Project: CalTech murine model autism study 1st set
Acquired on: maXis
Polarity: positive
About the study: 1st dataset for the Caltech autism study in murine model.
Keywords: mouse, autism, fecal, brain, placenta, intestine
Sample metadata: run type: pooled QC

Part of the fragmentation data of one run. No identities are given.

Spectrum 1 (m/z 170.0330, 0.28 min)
mz_values <- c(124.0851, 125.0388, 151.0129, 151.0491, 152.0227, 152.9931, 153.0286, 170.0331)
intensity_values <- c(2, 1, 1, 2, 21, 2, 1, 100)

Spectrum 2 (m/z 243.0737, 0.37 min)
mz_values <- c(112.0471, 113.0356, 124.0885, 128.0700, 140.0541, 142.0319, 143.0279, 145.0978, 145.9839, 147.0735, 152.0542, 161.0292, 177.0322, 201.9174, 202.0482, 221.0445, 223.1539, 227.0480, 229.7903, 231.9594, 232.0288, 234.9062, 238.0185, 243.0776)
intensity_values <- c(44, 9, 21, 100, 11, 8, 9, 67, 10, 13, 9, 13, 9, 9, 8, 6, 7, 7, 13, 7, 9, 9, 8, 83)

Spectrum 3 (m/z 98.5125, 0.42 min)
mz_values <- c(86.5096, 86.7355, 87.0034, 89.4992, 96.0112, 96.5098, 96.5395, 98.5115)
intensity_values <- c(9, 13, 37, 11, 42, 11, 7, 100)

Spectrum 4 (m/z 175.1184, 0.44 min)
mz_values <- c(84.0788, 98.9774, 112.0871, 116.0364, 116.0724, 118.0864, 130.0995, 133.9285, 133.9624, 134.0441, 137.1238, 142.0282, 146.9985, 150.9666, 152.9026, 155.9734, 158.0413, 158.0946, 175.1163)
intensity_values <- c(7, 5, 19, 11, 17, 7, 6, 7, 15, 7, 16, 4, 6, 9, 6, 16, 6, 10, 100)

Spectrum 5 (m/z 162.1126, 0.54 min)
mz_values <- c(102.0909, 103.0383, 105.0333, 120.9685, 121.9632, 129.0979, 144.8762, 145.0954, 151.9884, 154.9370, 158.9634, 162.1105)
intensity_values <- c(8, 6, 7, 6, 8, 4, 6, 13, 8, 11, 6, 100)

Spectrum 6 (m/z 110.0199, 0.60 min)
mz_values <- c(86.0086, 87.0040, 88.0235, 92.0164, 96.0101, 99.0124, 106.0134)
intensity_values <- c(17, 86, 47, 17, 100, 37, 13)

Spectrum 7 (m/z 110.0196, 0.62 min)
mz_values <- c(86.9914, 87.0051, 90.9434, 96.0100, 99.0101, 100.9435, 106.0161)
intensity_values <- c(12, 36, 12, 100, 38, 15, 14)

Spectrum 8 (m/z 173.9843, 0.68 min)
mz_values <- c(98.9857, 99.0781, 111.9865, 116.0725, 128.0127, 132.0048, 132.9567, 133.9289, 139.1163, 149.9352, 150.0183, 150.9413, 150.9699, 155.9716, 167.9544, 168.9811, 173.9837)
intensity_values <- c(6, 8, 7, 9, 7, 8, 31, 9, 8, 6, 9, 10, 42, 14, 6, 6, 100)

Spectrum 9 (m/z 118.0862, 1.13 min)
mz_values <- c(98.9769, 108.5318, 118.0856)
intensity_values <- c(47, 12, 100)

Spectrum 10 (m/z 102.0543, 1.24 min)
mz_values <- c(88.0241, 89.0195, 97.0268)
intensity_values <- c(57, 8, 100)

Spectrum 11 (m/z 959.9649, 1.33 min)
mz_values <- c(161.0957, 169.9849, 187.1400, 245.9348, 347.9905, 449.9073, 533.9049, 568.7676, 648.7738, 671.9725, 703.8831, 716.4127, 757.3359, 780.7557, 835.9374, 842.7634, 862.7357, 936.3767, 939.8362, 943.6210, 957.9733, 958.0425, 959.9683)
intensity_values <- c(8, 9, 5, 10, 11, 7, 10, 4, 9, 6, 10, 14, 9, 6, 6, 9, 7, 6, 8, 9, 15, 7, 100)

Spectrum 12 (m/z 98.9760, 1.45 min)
mz_values <- c(96.0118, 98.9763)
intensity_values <- c(11, 100)

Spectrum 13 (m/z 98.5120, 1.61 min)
mz_values <- c(87.0037, 96.0105)
intensity_values <- c(100, 97)

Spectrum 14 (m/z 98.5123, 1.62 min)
mz_values <- c(86.0048, 87.0040, 88.0223, 90.9489, 96.0082, 96.1192)
intensity_values <- c(27, 100, 12, 23, 92, 12)

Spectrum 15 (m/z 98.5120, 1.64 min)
mz_values <- c(87.0038, 96.0103, 97.0063)
intensity_values <- c(100, 58, 9)

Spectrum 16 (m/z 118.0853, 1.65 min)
mz_values <- c(116.9858, 117.0888, 117.9341, 118.0856)
intensity_values <- c(9, 16, 10, 100)

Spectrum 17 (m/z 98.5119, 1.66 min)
mz_values <- c(87.0054, 88.0051, 96.0107)
intensity_values <- c(42, 16, 100)

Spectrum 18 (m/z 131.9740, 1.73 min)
mz_values <- c(86.0592, 86.0980, 90.9108, 90.9442, 93.0224, 98.0066, 108.9645, 122.0197, 129.9755, 131.9717)
intensity_values <- c(19, 26, 49, 25, 33, 25, 27, 24, 24, 100)

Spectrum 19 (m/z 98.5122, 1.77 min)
mz_values <- c(81.0591, 87.0046, 95.0108, 96.0090)
intensity_values <- c(11, 100, 11, 58)

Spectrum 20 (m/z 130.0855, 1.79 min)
mz_values <- c(84.0459, 102.0893, 104.0249, 130.0849)
intensity_values <- c(10, 8, 5, 100)

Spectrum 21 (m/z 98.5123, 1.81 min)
mz_values <- c(86.9858, 87.0034, 88.0071, 96.0102)
intensity_values <- c(13, 65, 16, 100)

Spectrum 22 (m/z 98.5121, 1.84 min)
mz_values <- c(87.0032, 96.0088)
intensity_values <- c(100, 61)

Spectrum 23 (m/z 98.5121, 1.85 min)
mz_values <- c(87.0054, 96.0105, 97.0095)
intensity_values <- c(77, 100, 35)

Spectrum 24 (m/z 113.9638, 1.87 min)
mz_values <- c(90.9470, 100.0278, 100.9426, 100.9924, 108.9577, 111.0297, 113.9631)
intensity_values <- c(34, 22, 14, 20, 13, 29, 100)

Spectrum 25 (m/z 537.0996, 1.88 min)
mz_values <- c(122.9570, 129.0991, 131.0498, 136.0609, 137.0611, 162.0021, 165.0993, 178.8729, 227.0341, 251.1024, 261.1251, 275.1172, 293.0999, 294.9839, 327.8830, 335.0854, 339.9199, 346.9372, 351.8013, 355.0791, 428.0350, 429.0406, 468.1119, 476.3467, 482.1818, 508.0017, 517.0749, 537.1040)
intensity_values <- c(8, 9, 8, 100, 13, 7, 11, 8, 7, 8, 12, 11, 11, 7, 8, 8, 9, 7, 7, 12, 21, 24, 8, 9, 8, 74, 9, 63)

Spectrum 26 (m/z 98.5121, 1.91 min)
mz_values <- c(87.0041, 88.0226, 90.9476, 96.0099)
intensity_values <- c(88, 35, 16, 100)

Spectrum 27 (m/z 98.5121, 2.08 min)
mz_values <- c(87.0033, 88.0041, 88.0215, 95.0100, 96.0084)
intensity_values <- c(71, 12, 20, 11, 100)

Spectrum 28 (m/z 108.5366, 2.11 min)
mz_values <- c(85.9977, 87.0030, 87.0468, 90.9037, 90.9507, 95.0082, 96.0114, 98.9372, 100.0234, 104.0350, 106.0333)
intensity_values <- c(24, 100, 25, 11, 20, 9, 56, 7, 21, 21, 22)

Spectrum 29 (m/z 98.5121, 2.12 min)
mz_values <- c(87.0043, 87.1012, 88.9509, 96.0118)
intensity_values <- c(100, 16, 10, 50)

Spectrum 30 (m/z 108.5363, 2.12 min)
mz_values <- c(86.0061, 87.0037, 95.0087, 95.9793, 96.0093, 97.0052, 99.0134)
intensity_values <- c(23, 8, 22, 14, 100, 12, 12)

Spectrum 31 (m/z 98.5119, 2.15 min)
mz_values <- c(79.0190, 87.0030, 96.0097, 97.0114)
intensity_values <- c(14, 55, 100, 13)

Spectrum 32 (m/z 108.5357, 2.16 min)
mz_values <- c(77.0029, 86.0042, 87.0015, 96.0090, 105.0161, 107.0166)
intensity_values <- c(24, 12, 96, 100, 44, 24)

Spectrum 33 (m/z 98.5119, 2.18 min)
mz_values <- c(78.0020, 79.0235, 87.0027, 96.0105)
intensity_values <- c(15, 19, 78, 100)

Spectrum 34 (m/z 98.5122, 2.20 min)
mz_values <- c(79.0150, 87.0037, 96.0101)
intensity_values <- c(13, 84, 100)

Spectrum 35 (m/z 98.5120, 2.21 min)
mz_values <- c(87.0042, 88.0233, 96.0094, 96.0963)
intensity_values <- c(92, 19, 100, 22)

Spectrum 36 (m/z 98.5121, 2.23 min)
mz_values <- c(86.0062, 87.0041, 88.0250, 96.0083)
intensity_values <- c(41, 100, 27, 54)

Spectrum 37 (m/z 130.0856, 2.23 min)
mz_values <- c(86.0970, 88.0405, 88.9508, 97.0066, 98.9446, 102.0889, 110.9738, 112.0768, 112.9654, 113.9619, 116.9688, 118.9204, 130.0846)
intensity_values <- c(7, 8, 8, 16, 6, 12, 10, 8, 11, 7, 8, 8, 100)

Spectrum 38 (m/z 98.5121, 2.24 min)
mz_values <- c(78.0003, 87.0058, 87.0303, 88.0055, 88.0241, 89.9013, 95.0146, 96.0082)
intensity_values <- c(26, 100, 23, 74, 28, 35, 39, 89)

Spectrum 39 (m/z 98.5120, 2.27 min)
mz_values <- c(77.9949, 86.0087, 87.0050, 96.0094)
intensity_values <- c(18, 21, 70, 100)

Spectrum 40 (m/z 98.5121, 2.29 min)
mz_values <- c(77.9987, 82.9961, 87.0045, 88.0221, 96.0104)
intensity_values <- c(12, 10, 45, 9, 100)

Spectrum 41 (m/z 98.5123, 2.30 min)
mz_values <- c(77.9947, 87.0044, 96.0102, 97.0086)
intensity_values <- c(8, 100, 73, 7)

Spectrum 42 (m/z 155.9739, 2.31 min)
mz_values <- c(88.9685, 97.1027, 111.9829, 113.9595, 121.1010, 129.9870, 130.9970, 131.9470, 132.9580, 133.9725, 142.9846, 149.9882, 150.9674, 155.9770)
intensity_values <- c(19, 19, 44, 40, 19, 17, 32, 15, 76, 10, 18, 33, 100, 19)

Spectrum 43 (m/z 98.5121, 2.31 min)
mz_values <- c(77.9982, 79.0212, 87.0043, 90.9461, 96.0094, 97.0091)
intensity_values <- c(14, 16, 95, 23, 100, 16)

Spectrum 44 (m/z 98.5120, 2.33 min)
mz_values <- c(87.0036, 96.0079)
intensity_values <- c(68, 100)

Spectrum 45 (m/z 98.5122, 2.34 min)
mz_values <- c(87.0037, 94.0733, 96.0086)
intensity_values <- c(100, 16, 58)

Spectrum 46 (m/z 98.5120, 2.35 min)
mz_values <- c(77.9996, 87.0048, 88.0045, 90.9480, 96.0087, 96.0513, 97.0081)
intensity_values <- c(8, 100, 10, 6, 96, 10, 10)

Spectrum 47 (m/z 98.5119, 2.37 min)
mz_values <- c(86.0288, 87.0060, 96.0109, 97.0095)
intensity_values <- c(22, 23, 100, 15)

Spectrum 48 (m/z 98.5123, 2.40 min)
mz_values <- c(87.0025, 88.0253, 96.0036)
intensity_values <- c(100, 25, 17)

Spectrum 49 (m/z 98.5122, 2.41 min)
mz_values <- c(86.0057, 87.0020, 88.0048, 88.0251, 90.9474, 95.0123, 95.9644, 96.0092)
intensity_values <- c(12, 20, 11, 11, 17, 13, 14, 100)

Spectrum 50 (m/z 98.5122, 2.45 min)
mz_values <- c(77.9984, 87.0030, 96.0098, 96.8833)
intensity_values <- c(6, 100, 41, 9)

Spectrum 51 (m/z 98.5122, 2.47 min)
mz_values <- c(78.0021, 87.0057, 90.9472, 95.0117, 96.0093)
intensity_values <- c(9, 32, 7, 11, 100)
